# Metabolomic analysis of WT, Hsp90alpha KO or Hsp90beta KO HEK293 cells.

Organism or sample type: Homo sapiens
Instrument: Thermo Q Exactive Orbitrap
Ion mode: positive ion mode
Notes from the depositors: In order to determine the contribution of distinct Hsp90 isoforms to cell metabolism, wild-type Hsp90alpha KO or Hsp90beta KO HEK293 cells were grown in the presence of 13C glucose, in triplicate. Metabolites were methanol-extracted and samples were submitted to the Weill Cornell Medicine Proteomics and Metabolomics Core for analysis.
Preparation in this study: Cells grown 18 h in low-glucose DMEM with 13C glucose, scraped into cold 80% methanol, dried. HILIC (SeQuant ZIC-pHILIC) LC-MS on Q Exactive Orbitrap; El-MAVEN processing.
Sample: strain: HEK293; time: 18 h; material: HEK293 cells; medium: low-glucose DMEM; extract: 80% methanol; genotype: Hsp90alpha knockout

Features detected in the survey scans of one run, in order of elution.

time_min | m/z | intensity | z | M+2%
10.07 | 162.076 | 6.4e4 | - | -
10.07 | 182.032 | 6.3e4 | - | -
10.07 | 165.113 | 6.2e4 | - | -
10.07 | 822.164 | 5.5e4 | - | -
10.07 | 167.081 | 5.3e4 | - | -
10.07 | 228.232 | 4.4e4 | - | -
10.07 | 199.180 | 4.3e4 | - | -
10.07 | 186.113 | 4.1e4 | - | -
10.09 | 128.026 | 2.6e5 | - | -
10.09 | 737.096 | 1.2e5 | - | -
10.09 | 774.078 | 8.4e4 | - | -
10.09 | 126.066 | 6.4e4 | - | -
10.09 | 173.092 | 6.3e4 | - | -
10.09 | 138.579 | 5.6e4 | - | -
10.09 | 126.074 | 5.1e4 | - | -
10.09 | 151.086 | 4.9e4 | - | -
10.09 | 97.040 | 4.8e4 | - | -
10.09 | 134.071 | 4.5e4 | - | -
10.09 | 232.118 | 4.5e4 | - | -
10.09 | 947.177 | 4.4e4 | - | -
10.11 | 495.109 | 2.9e5 | - | -
10.11 | 860.113 | 2.0e5 | - | -
10.11 | 775.073 | 1.2e5 | - | -
10.11 | 506.125 | 7.7e4 | - | -
10.11 | 152.082 | 7.1e4 | - | -
10.11 | 170.096 | 7.1e4 | - | -
10.11 | 862.110 | 6.7e4 | - | -
10.11 | 278.145 | 6.4e4 | - | -
10.11 | 525.043 | 5.9e4 | - | -
10.11 | 305.171 | 5.5e4 | - | -
10.11 | 169.079 | 5.4e4 | - | -
10.11 | 186.106 | 4.2e4 | - | -
10.13 | 620.123 | 1.6e5 | - | -
10.13 | 745.137 | 1.2e5 | - | -
10.13 | 985.128 | 1.1e5 | - | -
10.13 | 507.120 | 1.0e5 | - | -
10.13 | 136.075 | 8.8e4 | - | -
10.13 | 246.021 | 8.8e4 | - | -
10.13 | 392.287 | 6.4e4 | - | -
10.13 | 173.128 | 6.2e4 | - | -
10.13 | 247.166 | 5.9e4 | - | -
10.13 | 159.157 | 5.4e4 | - | -
10.13 | 191.164 | 3.4e4 | - | -
10.15 | 108.011 | 2.8e5 | - | -
10.15 | 393.077 | 1.5e5 | - | -
10.15 | 172.097 | 1.2e5 | - | -
10.15 | 80.964 | 1.0e5 | - | -
10.15 | 139.050 | 9.6e4 | - | -
10.15 | 247.129 | 8.9e4 | - | -
10.17 | 166.097 | 1.9e5 | - | -
10.17 | 207.096 | 1.6e5 | - | -
10.17 | 876.108 | 1.3e5 | - | -
10.17 | 170.092 | 1.1e5 | - | -
10.17 | 139.086 | 6.5e4 | - | -
10.19 | 518.092 | 3.5e5 | - | -
10.19 | 270.128 | 3.1e5 | - | -
10.19 | 145.044 | 2.6e5 | - | -
10.19 | 103.086 | 2.2e5 | - | -
10.19 | 190.118 | 2.1e5 | - | -
10.19 | 222.107 | 1.9e5 | - | -
10.19 | 544.101 | 1.3e5 | - | -
10.21 | 897.162 | 3.5e5 | 1 | -
10.21 | 465.098 | 3.2e5 | - | -
10.21 | 751.094 | 3.0e5 | - | -
10.21 | 287.135 | 2.8e5 | - | -
10.21 | 147.050 | 2.4e5 | - | -
10.21 | 126.014 | 2.1e5 | - | -
10.21 | 164.784 | 2.1e5 | - | -
10.21 | 134.273 | 1.9e5 | - | -
10.21 | 715.127 | 1.9e5 | - | -
10.21 | 283.121 | 1.7e5 | - | -
10.21 | 118.123 | 7.9e4 | - | -
10.21 | 643.106 | 7.2e4 | - | -
10.21 | 204.087 | 6.8e4 | - | -
10.21 | 117.519 | 6.8e4 | - | -
10.23 | 130.042 | 3.7e5 | - | -
10.23 | 142.238 | 2.8e5 | - | -
10.23 | 152.164 | 2.8e5 | - | -
10.23 | 173.883 | 2.8e5 | - | -
10.23 | 151.090 | 2.6e5 | - | -
10.23 | 112.427 | 2.3e5 | - | -
10.23 | 149.515 | 2.1e5 | - | -
10.23 | 144.695 | 2.1e5 | - | -
10.23 | 200.608 | 1.9e5 | - | -
10.23 | 397.105 | 1.8e5 | - | -
10.23 | 195.097 | 1.6e5 | - | -
10.23 | 234.004 | 7.8e4 | - | -
10.23 | 276.155 | 7.5e4 | - | -
10.23 | 74.023 | 7.3e4 | - | -
10.23 | 543.174 | 7.1e4 | - | -
10.23 | 794.130 | 6.8e4 | - | -
10.23 | 361.153 | 4.8e4 | - | -
10.25 | 272.090 | 3.4e5 | - | -
10.25 | 789.071 | 2.5e5 | - | -
10.25 | 100.920 | 8.7e4 | - | -
10.25 | 385.117 | 6.3e4 | - | -
10.26 | 781.083 | 3.8e5 | - | -
10.26 | 103.799 | 2.7e5 | - | -
10.26 | 172.073 | 1.6e5 | - | -
10.26 | 93.560 | 1.5e5 | - | -
